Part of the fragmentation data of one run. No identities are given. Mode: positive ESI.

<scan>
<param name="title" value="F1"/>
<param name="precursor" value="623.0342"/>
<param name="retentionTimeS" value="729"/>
<peak_mz>105.985 142.941 291.933 292.917 331.948 351.960 353.957 393.971 413.976 415.972 455.987 457.984 475.995 477.994 494.016 540.006 540.068 541.008 558.019 620.365 621.412 623.033</peak_mz>
<RelativeIntensity>6.77 5.83 6.32 6.50 6.55 10.23 8.79 28.61 9.15 10.80 7.94 6.32 27.93 21.88 6.28 73.04 8.20 13.72 32.69 5.88 8.88 100.00</RelativeIntensity>
</scan>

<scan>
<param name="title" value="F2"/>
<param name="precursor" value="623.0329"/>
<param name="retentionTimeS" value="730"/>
<peak_mz>248.976 274.932 289.943 290.929 311.944 331.953 333.939 373.962 393.970 413.973 415.973 416.958 455.992 457.984 475.997 477.992 494.010 540.005 541.013 558.016 559.018 623.032</peak_mz>
<RelativeIntensity>5.11 5.23 10.70 9.09 5.42 10.37 5.75 5.42 14.79 12.97 12.17 5.25 19.17 6.72 14.20 35.67 5.09 100.00 10.73 44.24 7.36 80.61</RelativeIntensity>
</scan>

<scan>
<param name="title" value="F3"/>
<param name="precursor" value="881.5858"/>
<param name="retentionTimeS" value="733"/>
<peak_mz>126.052 156.039 168.063 168.083 184.040 198.049 199.046 206.014 216.921 226.948 227.023 266.040 284.053 291.073 305.091 306.038 306.094 323.099 341.108 342.108 410.967 556.843</peak_mz>
<RelativeIntensity>18.65 35.96 73.14 20.25 21.47 36.08 12.51 12.15 18.90 18.41 15.21 26.76 44.90 14.84 24.41 11.90 15.71 65.14 100.00 16.69 13.99 14.11</RelativeIntensity>
</scan>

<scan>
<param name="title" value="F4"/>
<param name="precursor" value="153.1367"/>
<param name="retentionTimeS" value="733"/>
<peak_mz>108.097 111.087 122.082 123.089 124.083 125.104 135.027 135.088 138.076 151.081 151.120 153.137</peak_mz>
<RelativeIntensity>6.98 14.12 6.98 20.08 9.87 8.51 5.79 6.30 6.38 7.49 5.87 100.00</RelativeIntensity>
</scan>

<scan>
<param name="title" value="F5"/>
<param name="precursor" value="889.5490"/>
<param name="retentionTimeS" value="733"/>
<peak_mz>120.962 150.052 158.958 182.193 190.042 206.026 216.925 226.950 226.991 306.034 349.073 350.065 365.799 388.847 506.315 563.458 766.535 846.450 846.515 847.505 885.376 889.552</peak_mz>
<RelativeIntensity>7.76 4.33 5.92 4.53 12.29 4.73 4.58 23.54 7.46 100.00 40.04 8.76 4.73 5.57 4.43 6.07 18.46 7.21 28.91 8.41 4.78 67.29</RelativeIntensity>
</scan>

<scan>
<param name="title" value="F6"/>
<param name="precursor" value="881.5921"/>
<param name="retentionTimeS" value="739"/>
<peak_mz>151.089 156.049 168.065 169.064 186.074 198.042 198.057 216.921 224.031 266.040 284.051 305.090 323.094 341.109 379.096 405.841 433.089 508.683 565.303 566.508 812.423 881.592</peak_mz>
<RelativeIntensity>12.84 23.69 41.60 18.98 15.92 16.27 22.61 17.36 13.38 24.05 26.76 11.57 58.40 100.00 13.02 13.75 15.73 13.93 16.27 15.55 11.93 15.73</RelativeIntensity>
</scan>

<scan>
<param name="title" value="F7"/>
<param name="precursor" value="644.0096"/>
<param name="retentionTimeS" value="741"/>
<peak_mz>215.009 278.129 286.742 296.259 328.824 329.121 361.016 382.277 383.067 384.724 395.912 400.806 416.923 445.948 469.737 470.365 470.924 495.996 505.889 533.792 622.036 644.019</peak_mz>
<RelativeIntensity>14.92 8.06 9.09 13.21 9.44 12.52 8.06 8.40 8.75 9.78 8.92 18.87 14.92 9.61 11.66 8.58 8.23 10.63 13.72 8.92 7.20 100.00</RelativeIntensity>
</scan>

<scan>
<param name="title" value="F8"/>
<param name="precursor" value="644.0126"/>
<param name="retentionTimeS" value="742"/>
<peak_mz>166.121 223.943 238.896 250.853 262.821 304.890 343.332 363.764 390.770 409.772 413.912 455.982 480.150 532.740 540.013 576.657 577.537 582.848 600.840 629.717 633.364 644.012</peak_mz>
<RelativeIntensity>13.34 13.34 16.56 14.64 9.81 9.48 9.16 15.11 7.23 8.84 7.71 10.29 13.83 9.33 9.00 6.92 5.63 10.93 9.33 12.22 13.02 100.00</RelativeIntensity>
</scan>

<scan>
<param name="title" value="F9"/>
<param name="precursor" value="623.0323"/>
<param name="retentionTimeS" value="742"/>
<peak_mz>269.936 289.943 291.938 329.959 331.952 351.959 393.970 413.980 415.973 455.987 457.978 475.993 477.989 478.982 540.006 541.010 558.018 623.035</peak_mz>
<RelativeIntensity>5.27 5.65 5.56 4.50 11.02 8.13 25.61 9.46 11.50 21.92 8.90 28.43 38.90 7.89 87.52 11.27 29.21 100.00</RelativeIntensity>
</scan>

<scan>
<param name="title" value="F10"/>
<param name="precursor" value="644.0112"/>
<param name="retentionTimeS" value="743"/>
<peak_mz>150.825 206.928 248.852 251.861 279.856 280.895 299.804 299.876 306.887 352.704 376.717 379.024 383.075 502.840 510.743 517.702 521.805 539.994 541.017 567.674 570.655 644.007</peak_mz>
<RelativeIntensity>12.07 11.63 7.30 9.84 10.73 9.84 13.27 13.11 11.77 7.45 11.92 14.60 7.45 9.24 8.50 9.99 14.90 12.07 7.30 11.03 10.58 100.00</RelativeIntensity>
</scan>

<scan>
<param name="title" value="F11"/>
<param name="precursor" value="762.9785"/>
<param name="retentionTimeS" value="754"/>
<peak_mz>230.884 264.875 477.988 508.783 519.996 520.745 530.644 540.013 562.003 585.090 602.028 615.152 675.952 677.966 678.965 693.957 695.970 719.954 721.948 722.961 739.962 740.965</peak_mz>
<RelativeIntensity>9.78 7.03 6.67 7.03 9.71 10.29 6.59 20.14 7.46 7.61 28.98 8.19 16.81 100.00 21.67 7.39 36.16 16.16 67.68 17.10 12.10 7.82</RelativeIntensity>
</scan>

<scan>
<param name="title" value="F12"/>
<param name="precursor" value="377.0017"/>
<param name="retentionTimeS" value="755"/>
<peak_mz>113.963 115.957 117.945 127.004 129.013 131.967 133.966 168.006 206.928 222.811 227.029 248.857 256.888 264.868 280.867 308.958 311.957 335.168 353.956 354.739 355.943 373.960</peak_mz>
<RelativeIntensity>13.31 100.00 11.90 9.42 12.25 10.72 20.73 11.90 10.83 8.72 9.66 7.89 8.72 8.25 11.78 8.60 9.07 9.42 13.31 11.78 8.25 15.20</RelativeIntensity>
</scan>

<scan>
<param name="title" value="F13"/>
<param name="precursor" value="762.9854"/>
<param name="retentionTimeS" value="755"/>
<peak_mz>133.972 347.944 393.969 477.990 508.690 540.008 582.662 602.030 603.037 675.969 677.965 678.970 679.958 695.984 696.971 698.005 701.960 705.982 719.954 721.955 722.970 739.961</peak_mz>
<RelativeIntensity>6.21 5.97 7.14 10.54 6.32 15.75 7.97 24.48 8.20 8.08 100.00 14.58 6.44 56.49 10.07 6.26 9.84 12.47 14.64 57.28 6.73 31.15</RelativeIntensity>
</scan>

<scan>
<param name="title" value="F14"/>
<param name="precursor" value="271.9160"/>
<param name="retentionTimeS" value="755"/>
<peak_mz>102.966 112.901 128.890 129.881 146.900 154.894 156.886 174.900 176.895 182.923 186.901 188.874 189.109 191.935 196.990 204.875 210.917 238.889 248.898 257.801</peak_mz>
<RelativeIntensity>6.81 11.69 11.69 13.27 13.96 23.39 100.00 39.45 4.54 11.87 12.39 5.58 13.96 8.20 13.09 20.76 13.09 8.73 16.58 10.82</RelativeIntensity>
</scan>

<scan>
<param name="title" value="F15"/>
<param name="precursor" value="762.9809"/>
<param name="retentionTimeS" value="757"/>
<peak_mz>230.896 373.958 393.960 421.887 477.997 492.755 519.997 540.004 548.578 592.950 602.018 675.969 677.968 678.969 679.976 695.982 719.923 721.959 722.962 739.970 740.969 741.975</peak_mz>
<RelativeIntensity>12.51 6.96 6.29 5.96 8.37 6.83 6.23 12.45 6.70 6.70 18.33 11.24 100.00 13.05 6.49 59.91 6.16 65.14 21.29 40.70 7.29 6.90</RelativeIntensity>
</scan>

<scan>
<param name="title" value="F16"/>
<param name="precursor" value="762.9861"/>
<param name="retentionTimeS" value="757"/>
<peak_mz>295.861 485.882 540.001 544.015 568.083 575.930 602.025 604.029 618.360 622.046 675.971 677.964 678.948 693.946 695.974 701.981 713.979 721.902 721.961 722.966 737.960 739.957</peak_mz>
<RelativeIntensity>7.93 9.73 9.63 13.40 7.84 7.75 57.86 8.87 8.50 11.15 10.29 100.00 21.81 10.48 39.84 9.91 9.25 12.46 64.60 12.94 8.69 42.58</RelativeIntensity>
</scan>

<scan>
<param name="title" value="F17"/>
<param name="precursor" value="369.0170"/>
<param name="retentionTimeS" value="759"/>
<peak_mz>119.975 129.067 218.862 230.891 249.964 254.801 279.786 289.943 300.983 304.909 308.858 309.997 310.983 315.957 323.238 329.005 329.991 331.980</peak_mz>
<RelativeIntensity>53.12 54.98 46.88 93.75 58.74 44.38 41.87 54.39 41.87 43.12 41.87 54.39 100.00 47.51 60.01 70.02 60.01 42.50</RelativeIntensity>
</scan>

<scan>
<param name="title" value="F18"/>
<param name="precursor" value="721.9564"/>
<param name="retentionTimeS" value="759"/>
<peak_mz>246.064 248.902 264.875 266.916 282.885 336.853 359.804 374.822 393.964 475.012 558.938 582.031 623.037 656.584 661.253 681.948 683.952 701.965 705.982 709.928 711.956 713.965</peak_mz>
<RelativeIntensity>16.98 29.61 19.46 19.46 15.73 16.15 15.11 17.60 23.40 17.40 15.11 14.28 31.88 17.19 14.07 17.40 24.22 100.00 20.70 20.91 43.48 21.12</RelativeIntensity>
</scan>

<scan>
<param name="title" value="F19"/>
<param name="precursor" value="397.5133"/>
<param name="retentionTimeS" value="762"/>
<peak_mz>113.963 115.958 116.958 133.969 151.978 171.952 229.919 256.964 269.938 297.978 298.973 308.977 316.955 316.984 317.974 318.983 326.991 331.000 338.996 355.951 376.943 382.972</peak_mz>
<RelativeIntensity>18.04 100.00 6.89 38.23 7.21 6.95 12.16 7.39 10.96 17.92 20.98 15.48 7.46 7.33 10.71 11.72 8.52 7.27 15.28 10.15 9.02 7.14</RelativeIntensity>
</scan>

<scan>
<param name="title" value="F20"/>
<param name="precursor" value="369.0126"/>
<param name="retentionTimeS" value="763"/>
<peak_mz>137.127 158.867 212.840 231.929 256.895 260.882 267.975 270.988 279.314 279.982 284.296 286.979 287.989 289.986 290.976 297.987 301.826 308.984 363.296</peak_mz>
<RelativeIntensity>58.20 60.94 66.46 52.05 76.03 50.00 56.15 100.00 63.04 50.68 90.43 61.62 63.04 78.08 50.68 66.46 58.89 61.62 47.95</RelativeIntensity>
</scan>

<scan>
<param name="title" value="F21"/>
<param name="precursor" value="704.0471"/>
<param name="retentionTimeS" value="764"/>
<peak_mz>215.918 254.906 302.834 343.196 367.824 485.752 525.704 532.725 535.947 540.011 565.071 580.633 589.103 600.944 602.020 622.023 623.046 644.012 644.072 645.022 647.042 693.956</peak_mz>
<RelativeIntensity>12.50 11.29 11.63 12.50 14.76 12.67 10.94 11.63 10.77 12.15 11.63 12.67 10.59 10.77 39.23 13.02 14.23 100.00 19.09 31.08 12.84 10.77</RelativeIntensity>
</scan>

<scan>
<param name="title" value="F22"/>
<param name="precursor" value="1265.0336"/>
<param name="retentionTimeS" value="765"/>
<peak_mz>160.958 248.901 259.889 346.940 350.812 432.775 525.249 602.664 622.033 622.107 644.006 644.929 645.012 646.017 778.602 782.840 867.895 877.889 885.922 1136.797 1193.290 1195.578</peak_mz>
<RelativeIntensity>6.00 7.14 6.26 5.91 7.23 5.73 4.85 8.29 24.87 5.11 100.00 6.79 30.69 8.11 4.76 5.47 11.02 4.76 6.17 6.88 7.32 6.79</RelativeIntensity>
</scan>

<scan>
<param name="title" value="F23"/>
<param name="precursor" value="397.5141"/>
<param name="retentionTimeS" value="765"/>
<peak_mz>113.961 115.956 115.983 125.987 131.987 133.968 177.971 247.908 247.934 277.965 291.906 295.976 298.970 307.976 315.983 317.970 319.971 327.979 329.955 338.987 348.985 373.959</peak_mz>
<RelativeIntensity>18.42 100.00 8.57 5.25 6.00 40.87 8.47 6.11 10.87 8.62 6.80 12.43 7.66 11.09 13.28 6.80 6.16 7.50 5.73 7.76 6.05 6.96</RelativeIntensity>
</scan>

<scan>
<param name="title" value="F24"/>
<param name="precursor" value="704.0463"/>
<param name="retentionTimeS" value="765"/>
<peak_mz>228.882 230.884 308.973 315.115 341.231 459.138 477.996 523.751 531.758 559.833 566.676 573.653 602.028 602.621 622.011 627.639 644.011 645.012 645.066 646.009 659.928 665.992</peak_mz>
<RelativeIntensity>18.86 15.47 18.23 17.37 15.67 8.90 11.02 18.01 9.95 14.62 12.71 17.59 29.25 11.65 19.27 11.02 100.00 16.53 9.95 12.29 13.77 11.02</RelativeIntensity>
</scan>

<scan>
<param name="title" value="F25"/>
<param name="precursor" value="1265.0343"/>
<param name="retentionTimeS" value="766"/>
<peak_mz>340.924 441.146 453.707 477.175 479.068 506.791 593.589 622.035 622.119 624.616 644.011 644.997 645.034 646.012 650.466 711.352 977.895 998.460 1025.158 1067.709 1072.787 1148.385</peak_mz>
<RelativeIntensity>7.45 8.39 4.76 8.07 6.00 6.52 7.04 36.74 7.35 8.07 100.00 6.21 11.39 7.24 5.59 6.52 7.24 5.07 5.28 8.39 4.86 5.07</RelativeIntensity>
</scan>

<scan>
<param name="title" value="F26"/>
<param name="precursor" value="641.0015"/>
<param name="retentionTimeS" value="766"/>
<peak_mz>226.886 230.890 255.140 302.817 305.831 308.853 310.750 315.862 376.752 430.808 467.767 477.992 533.704 534.372 563.702 573.972 582.093 602.022 603.019 618.612 622.022 640.998</peak_mz>
<RelativeIntensity>17.21 13.96 18.96 16.46 17.70 16.46 14.71 17.70 21.69 13.96 19.95 14.71 14.21 18.96 18.96 21.19 17.21 100.00 23.44 13.96 18.46 15.21</RelativeIntensity>
</scan>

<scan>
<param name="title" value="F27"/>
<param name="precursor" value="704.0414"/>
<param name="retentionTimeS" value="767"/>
<peak_mz>215.995 248.902 349.905 418.745 518.013 523.769 528.834 540.010 562.213 579.129 603.991 622.019 623.045 625.298 637.974 644.010 644.075 645.013 646.007 659.984 660.654 685.027</peak_mz>
<RelativeIntensity>12.29 12.44 4.82 11.98 11.04 8.40 8.55 9.02 12.90 7.15 5.76 9.02 10.11 18.97 6.84 100.00 10.42 11.20 14.62 7.93 12.44 8.09</RelativeIntensity>
</scan>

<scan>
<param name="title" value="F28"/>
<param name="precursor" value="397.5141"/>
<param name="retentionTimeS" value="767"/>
<peak_mz>113.963 115.957 133.968 135.969 186.903 228.974 248.914 277.965 287.984 296.977 308.926 308.955 308.980 316.984 317.985 318.977 328.978 338.997 346.999 351.962 357.990 373.967</peak_mz>
<RelativeIntensity>12.70 100.00 35.72 6.42 7.36 7.36 11.47 9.67 7.14 7.65 6.85 9.23 8.87 10.25 9.23 16.88 11.98 10.17 8.29 12.70 7.93 9.59</RelativeIntensity>
</scan>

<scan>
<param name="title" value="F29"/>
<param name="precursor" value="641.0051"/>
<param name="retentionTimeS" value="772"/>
<peak_mz>136.927 244.949 279.020 374.778 430.044 432.811 436.006 447.858 454.037 501.989 504.972 515.072 537.993 552.246 562.010 582.014 602.031 602.323 603.034 622.044 623.077 637.963</peak_mz>
<RelativeIntensity>11.32 13.13 12.04 9.12 10.03 10.58 9.12 15.88 10.95 10.22 9.85 10.77 9.12 14.42 12.59 16.06 100.00 16.42 18.07 15.88 11.86 17.52</RelativeIntensity>
</scan>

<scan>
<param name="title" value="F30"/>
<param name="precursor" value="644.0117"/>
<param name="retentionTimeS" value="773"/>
<peak_mz>317.989 362.809 388.723 392.861 403.986 461.704 467.008 473.013 504.711 509.697 529.687 539.999 582.020 600.047 602.029 603.015 603.052 622.057 623.022 637.951 639.973 644.015</peak_mz>
<RelativeIntensity>9.45 9.45 6.11 7.37 6.11 5.65 7.14 6.92 9.22 7.14 7.37 6.57 8.53 8.76 41.36 5.87 6.11 8.18 9.45 5.53 6.80 100.00</RelativeIntensity>
</scan>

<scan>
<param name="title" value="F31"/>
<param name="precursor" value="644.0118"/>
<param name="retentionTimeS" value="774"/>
<peak_mz>120.985 169.952 171.948 262.928 312.936 314.808 334.781 380.820 413.981 421.800 441.829 456.022 459.125 477.991 484.927 562.018 582.018 602.020 602.083 603.034 639.985 644.010</peak_mz>
<RelativeIntensity>14.64 9.75 9.75 10.04 8.89 12.34 9.90 12.05 9.18 10.61 8.89 10.61 9.90 16.64 13.64 12.05 37.74 45.78 10.19 14.21 9.90 100.00</RelativeIntensity>
</scan>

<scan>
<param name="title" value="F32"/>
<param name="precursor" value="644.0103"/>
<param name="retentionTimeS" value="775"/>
<peak_mz>126.990 244.949 253.827 254.931 268.984 269.049 307.886 343.924 414.815 458.674 540.007 541.987 563.072 582.996 600.080 601.977 602.025 602.398 603.020 604.026 619.962 644.009</peak_mz>
<RelativeIntensity>7.22 13.46 11.26 9.06 9.30 10.03 13.34 8.33 6.73 8.57 13.46 9.79 9.06 11.26 10.89 7.59 100.00 11.02 11.99 7.22 10.28 96.19</RelativeIntensity>
</scan>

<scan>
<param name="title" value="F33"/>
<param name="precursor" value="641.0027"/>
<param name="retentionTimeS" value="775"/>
<peak_mz>158.969 214.906 252.886 332.953 385.280 396.221 450.676 451.063 475.714 517.995 534.982 540.000 548.714 553.660 562.057 582.023 601.910 602.018 603.017 603.998 637.957 641.008</peak_mz>
<RelativeIntensity>20.00 18.66 14.66 21.67 34.01 15.00 22.00 14.66 18.33 26.00 16.33 44.34 20.67 29.00 15.66 20.00 35.67 100.00 16.00 21.34 16.00 81.69</RelativeIntensity>
</scan>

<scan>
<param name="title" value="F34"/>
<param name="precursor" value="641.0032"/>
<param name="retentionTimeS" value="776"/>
<peak_mz>203.965 319.013 332.795 334.802 345.824 356.789 402.830 450.791 454.291 455.974 497.791 520.657 539.019 540.021 540.072 566.654 582.023 599.976 602.024 603.013 622.043 637.963</peak_mz>
<RelativeIntensity>6.54 13.33 10.31 7.17 6.67 8.43 7.67 11.19 12.33 7.67 8.68 7.67 7.29 9.44 6.92 7.67 13.83 6.92 100.00 14.59 6.79 10.19</RelativeIntensity>
</scan>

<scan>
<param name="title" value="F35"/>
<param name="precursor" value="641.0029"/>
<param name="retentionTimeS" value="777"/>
<peak_mz>250.871 334.917 427.826 430.772 455.985 468.690 484.846 497.755 506.666 518.040 540.001 555.547 561.584 570.187 576.967 602.021 602.281 603.036 603.669 614.826 641.006</peak_mz>
<RelativeIntensity>10.78 6.78 9.05 12.52 9.91 6.09 12.00 6.43 8.52 8.00 7.31 9.39 10.26 14.43 9.56 100.00 9.74 5.91 5.74 9.05 12.00</RelativeIntensity>
</scan>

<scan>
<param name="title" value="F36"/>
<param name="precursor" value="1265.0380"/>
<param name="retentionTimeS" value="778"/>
<peak_mz>143.055 230.884 471.124 528.762 567.609 588.567 600.974 618.614 622.026 643.771 643.931 644.010 645.009 713.911 758.679 874.434 918.865 1052.446 1061.908 1115.570 1231.667</peak_mz>
<RelativeIntensity>8.04 9.11 6.27 7.93 7.34 6.74 5.09 6.15 18.35 5.21 4.50 100.00 32.79 4.38 4.02 3.91 5.92 7.81 5.92 5.68 8.76</RelativeIntensity>
</scan>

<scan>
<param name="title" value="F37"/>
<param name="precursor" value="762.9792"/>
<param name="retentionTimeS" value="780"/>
<peak_mz>141.114 190.972 475.992 481.998 523.919 540.002 564.027 571.909 602.023 611.956 622.029 675.954 677.963 678.974 695.970 696.969 701.933 706.004 720.950 721.952 739.974 740.963</peak_mz>
<RelativeIntensity>13.43 10.84 24.51 13.55 11.58 26.73 13.67 11.82 55.81 12.68 30.42 16.26 100.00 19.21 45.07 15.88 13.55 11.45 12.93 57.76 62.06 24.63</RelativeIntensity>
</scan>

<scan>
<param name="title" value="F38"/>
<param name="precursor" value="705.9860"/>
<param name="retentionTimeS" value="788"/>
<peak_mz>135.048 205.793 318.877 393.936 456.724 477.988 541.959 582.025 600.779 602.004 602.094 622.026 644.015 645.004 645.440 677.978 685.971 705.984</peak_mz>
<RelativeIntensity>8.20 9.42 10.82 13.61 7.51 11.87 9.77 10.47 9.42 12.22 8.73 20.07 100.00 15.53 6.98 12.04 14.83 56.74</RelativeIntensity>
</scan>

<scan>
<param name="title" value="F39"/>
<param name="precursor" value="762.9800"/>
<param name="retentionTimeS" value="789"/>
<peak_mz>142.934 249.967 331.951 437.986 477.991 519.986 524.011 539.471 568.246 602.012 657.961 677.963 678.972 681.907 693.987 695.982 696.991 721.952 722.962 723.972 739.909 739.964</peak_mz>
<RelativeIntensity>6.89 7.87 15.65 6.99 7.28 7.09 7.18 8.47 9.35 35.23 7.18 100.00 16.14 7.18 9.35 31.98 9.84 68.12 8.17 7.48 7.18 18.41</RelativeIntensity>
</scan>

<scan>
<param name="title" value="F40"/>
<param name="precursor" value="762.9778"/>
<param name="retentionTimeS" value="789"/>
<peak_mz>140.063 142.043 233.970 502.005 540.009 548.909 582.014 600.160 602.015 603.028 613.729 675.942 677.963 678.967 679.973 695.974 696.973 705.969 721.955 722.798 722.966 739.976</peak_mz>
<RelativeIntensity>15.99 14.12 12.68 11.38 14.84 13.68 13.11 13.98 20.90 21.18 12.54 11.24 100.00 51.17 16.86 65.28 12.96 18.44 72.90 13.83 21.03 16.14</RelativeIntensity>
</scan>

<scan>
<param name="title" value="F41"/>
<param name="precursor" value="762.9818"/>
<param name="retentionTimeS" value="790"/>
<peak_mz>315.046 335.972 340.849 393.929 393.967 477.978 544.024 602.017 602.053 603.035 622.012 637.944 654.942 677.963 678.430 678.983 695.969 696.983 705.965 721.953 722.969 739.971</peak_mz>
<RelativeIntensity>12.99 13.85 13.16 16.32 15.78 19.13 14.92 48.07 31.93 19.47 18.59 13.68 12.63 100.00 12.46 29.13 96.83 12.28 15.09 76.86 24.91 27.91</RelativeIntensity>
</scan>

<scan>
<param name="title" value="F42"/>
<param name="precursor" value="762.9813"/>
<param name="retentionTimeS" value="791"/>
<peak_mz>140.106 460.685 464.787 477.994 492.052 519.989 540.002 575.944 582.030 602.025 622.020 635.938 677.967 678.966 695.975 705.985 713.011 721.904 721.951 722.963 737.960 739.963</peak_mz>
<RelativeIntensity>18.59 14.43 14.75 24.84 16.03 27.88 43.92 14.10 14.75 50.15 33.98 13.15 100.00 27.25 43.92 13.46 13.15 22.28 64.26 23.56 14.26 24.19</RelativeIntensity>
</scan>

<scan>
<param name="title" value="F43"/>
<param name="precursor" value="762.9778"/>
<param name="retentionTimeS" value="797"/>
<peak_mz>261.870 331.963 456.043 477.993 478.980 499.960 540.007 602.017 603.048 613.941 623.019 637.950 677.965 678.970 695.931 695.974 697.697 705.986 713.989 721.959 739.948 740.952</peak_mz>
<RelativeIntensity>12.65 14.03 11.89 14.64 12.19 12.04 37.21 60.99 11.28 16.77 15.86 17.53 100.00 21.19 19.06 58.40 15.55 14.48 15.39 35.82 20.12 15.39</RelativeIntensity>
</scan>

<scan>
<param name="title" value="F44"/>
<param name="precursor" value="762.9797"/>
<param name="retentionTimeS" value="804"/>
<peak_mz>383.901 393.016 393.974 499.994 535.690 540.007 602.008 602.044 622.020 675.936 675.974 677.961 678.972 679.948 693.964 695.972 696.974 705.985 721.950 722.947 723.016 723.968</peak_mz>
<RelativeIntensity>15.20 23.83 16.14 15.20 16.70 29.27 24.39 18.01 34.33 16.52 33.40 100.00 23.27 20.26 29.27 32.64 15.38 15.58 75.59 29.27 16.88 15.20</RelativeIntensity>
</scan>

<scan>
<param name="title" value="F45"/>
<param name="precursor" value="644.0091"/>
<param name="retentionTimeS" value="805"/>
<peak_mz>167.932 208.966 245.918 271.931 336.953 369.099 371.997 410.733 417.971 432.908 435.978 541.003 542.004 580.973 582.038 584.101 602.021 602.946 608.705 619.964 639.954 644.016</peak_mz>
<RelativeIntensity>11.51 6.88 9.66 6.88 14.28 6.48 7.67 7.41 6.35 8.60 5.95 8.07 11.24 10.05 8.20 7.67 66.11 6.35 8.20 24.87 6.62 100.00</RelativeIntensity>
</scan>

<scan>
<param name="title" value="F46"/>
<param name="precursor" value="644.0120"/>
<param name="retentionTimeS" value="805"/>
<peak_mz>103.987 164.918 232.094 234.909 250.908 333.920 393.968 402.291 440.767 455.976 497.996 517.911 538.030 540.016 559.205 562.019 582.038 583.035 602.027 639.954 640.007 644.008</peak_mz>
<RelativeIntensity>16.59 7.45 9.97 7.57 10.94 8.17 10.34 7.93 9.38 8.53 7.57 7.69 9.01 8.29 11.66 10.70 11.18 8.89 26.07 6.97 7.33 100.00</RelativeIntensity>
</scan>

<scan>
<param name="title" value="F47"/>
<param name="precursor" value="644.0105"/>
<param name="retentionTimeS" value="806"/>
<peak_mz>176.075 184.969 245.926 370.013 383.191 442.015 442.794 451.875 459.996 478.006 498.944 506.781 518.002 531.882 534.742 538.744 542.007 556.958 602.022 637.957 640.993 644.014</peak_mz>
<RelativeIntensity>10.15 10.53 10.91 9.27 6.35 6.60 7.23 7.49 8.25 15.36 5.46 7.10 7.36 8.76 8.00 6.98 13.33 8.12 46.58 6.73 9.27 100.00</RelativeIntensity>
</scan>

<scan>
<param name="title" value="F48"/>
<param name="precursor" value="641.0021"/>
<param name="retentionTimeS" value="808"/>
<peak_mz>309.908 351.245 380.869 446.939 455.983 459.977 468.788 477.986 500.794 517.968 520.010 540.018 561.014 561.979 578.898 583.022 600.034 602.029 603.014 603.058 619.965 641.007</peak_mz>
<RelativeIntensity>12.13 8.15 14.38 15.60 8.84 11.96 12.48 6.93 5.89 7.10 12.13 9.70 9.53 11.96 7.28 7.80 8.67 100.00 8.32 11.96 8.84 19.41</RelativeIntensity>
</scan>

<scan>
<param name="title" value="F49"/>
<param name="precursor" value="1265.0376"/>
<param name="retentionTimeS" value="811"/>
<peak_mz>279.123 325.207 490.795 521.631 581.898 592.424 622.056 624.047 635.232 644.009 644.225 645.014 645.260 646.081 1033.378 1100.673 1114.764 1153.816 1176.359</peak_mz>
<RelativeIntensity>3.75 6.78 9.44 5.45 10.66 15.61 11.74 5.69 4.48 100.00 6.17 32.57 6.17 6.05 5.08 7.02 4.12 5.33 4.48</RelativeIntensity>
</scan>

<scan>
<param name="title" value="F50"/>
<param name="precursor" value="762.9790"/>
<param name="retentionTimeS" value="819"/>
<peak_mz>189.009 252.890 299.885 307.194 417.002 437.989 467.907 472.825 540.010 601.815 602.021 621.991 622.035 675.956 677.961 687.199 695.955 695.992 705.978 721.953 722.828 739.975</peak_mz>
<RelativeIntensity>14.40 19.70 18.23 16.10 18.86 14.40 14.62 14.62 19.91 17.59 31.98 15.47 26.49 17.59 100.00 14.83 15.26 27.32 36.45 64.60 14.40 22.24</RelativeIntensity>
</scan>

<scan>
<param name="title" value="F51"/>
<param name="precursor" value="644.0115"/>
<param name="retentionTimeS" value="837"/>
<peak_mz>267.934 270.925 280.969 378.961 380.783 394.971 414.952 455.984 499.987 517.985 537.166 583.003 584.029 602.021 603.035 604.020 622.023 637.980 639.968 640.076 641.977 644.011</peak_mz>
<RelativeIntensity>11.37 8.43 7.51 8.73 8.73 10.46 8.73 6.90 6.60 6.50 10.15 5.48 9.75 65.19 16.96 7.10 6.60 10.25 18.07 6.60 5.99 100.00</RelativeIntensity>
</scan>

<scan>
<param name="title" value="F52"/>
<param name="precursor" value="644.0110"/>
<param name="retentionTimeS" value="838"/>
<peak_mz>157.980 217.079 352.023 353.982 373.967 382.791 394.034 400.920 455.989 474.931 477.987 518.013 564.780 602.024 604.025 617.946 619.987 622.046 631.014 639.968 641.972 644.013</peak_mz>
<RelativeIntensity>8.12 8.69 7.34 7.22 7.90 7.79 9.82 9.82 11.06 6.09 6.21 8.80 6.43 66.16 7.90 5.87 8.12 6.21 9.70 9.03 7.22 100.00</RelativeIntensity>
</scan>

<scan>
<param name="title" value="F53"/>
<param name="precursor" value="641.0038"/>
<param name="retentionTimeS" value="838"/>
<peak_mz>280.973 300.983 304.000 371.983 394.874 414.782 455.963 462.834 473.542 538.006 540.009 582.044 583.034 599.985 602.018 603.034 603.495 619.870 619.954 621.987 630.980 636.090</peak_mz>
<RelativeIntensity>12.50 12.95 7.83 10.39 6.77 7.83 9.79 8.44 6.32 7.83 9.03 12.05 7.53 8.58 100.00 35.69 4.97 8.13 5.87 5.57 10.99 5.27</RelativeIntensity>
</scan>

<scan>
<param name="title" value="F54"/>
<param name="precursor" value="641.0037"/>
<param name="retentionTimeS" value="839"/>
<peak_mz>284.961 310.984 312.995 331.945 350.828 393.954 413.989 449.688 457.915 472.866 519.193 540.019 544.844 545.136 580.167 599.983 602.025 603.022 619.977 623.026 639.045 641.003</peak_mz>
<RelativeIntensity>11.82 9.97 11.54 8.26 6.84 5.98 5.70 5.55 7.69 11.68 8.12 15.38 7.98 5.55 7.12 7.55 100.00 42.16 5.98 9.55 6.98 27.49</RelativeIntensity>
</scan>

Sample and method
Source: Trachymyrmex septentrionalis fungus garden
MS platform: maXis
Study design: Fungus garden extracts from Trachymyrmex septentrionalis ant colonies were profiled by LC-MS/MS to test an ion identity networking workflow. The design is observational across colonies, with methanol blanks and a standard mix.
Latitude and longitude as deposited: 34.58 N, 78.45 W
Material: fungus garden
Extract: dichloromethane-methanol 2:1
Method: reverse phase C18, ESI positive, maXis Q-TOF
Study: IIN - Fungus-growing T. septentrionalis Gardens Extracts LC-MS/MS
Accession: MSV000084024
